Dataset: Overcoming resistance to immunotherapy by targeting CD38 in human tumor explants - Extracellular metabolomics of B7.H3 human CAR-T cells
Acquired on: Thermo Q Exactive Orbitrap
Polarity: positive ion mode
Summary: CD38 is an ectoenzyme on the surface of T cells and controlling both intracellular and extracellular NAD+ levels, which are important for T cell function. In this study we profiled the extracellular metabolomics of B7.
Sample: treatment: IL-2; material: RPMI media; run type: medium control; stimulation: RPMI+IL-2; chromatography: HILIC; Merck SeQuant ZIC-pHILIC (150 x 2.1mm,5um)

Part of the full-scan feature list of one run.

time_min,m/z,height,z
9.69,219.098,5.7e5,-
9.69,438.201,2.9e5,-
9.69,951.155,2.8e5,-
9.69,291.082,2.6e5,-
9.71,118.079,1.3e6,-
9.71,311.095,6.4e5,-
9.71,118.065,5.9e5,-
9.71,106.046,5.3e5,-
9.71,247.165,4.3e5,-
9.71,205.118,3.9e5,-
9.71,305.098,3.6e5,-
9.71,445.193,3.3e5,-
9.71,204.134,2.8e5,-
9.71,172.097,2.4e5,-
9.73,305.146,2.3e6,1
9.73,175.119,1.8e6,-
9.73,365.106,1.4e6,1
9.73,315.154,1.0e6,-
9.73,157.074,9.6e5,-
9.73,184.027,6.0e5,-
9.73,79.043,4.6e5,-
9.73,72.081,4.1e5,-
9.73,178.071,3.7e5,-
9.73,107.047,3.3e5,-
9.73,117.066,2.9e5,-
9.73,291.166,2.3e5,-
9.75,110.057,2.6e6,-
9.75,150.076,1.4e6,-
9.75,384.115,1.1e6,1
9.75,150.014,9.1e5,-
9.75,250.051,4.2e5,-
9.76,235.129,4.4e5,-
9.76,273.065,4.1e5,-
9.76,213.094,3.2e5,-
9.76,147.084,2.8e5,-
9.76,84.064,2.7e5,-
9.78,136.064,1.7e6,-
9.78,243.074,5.8e5,-
9.78,216.063,5.7e5,-
9.78,343.190,4.1e5,-
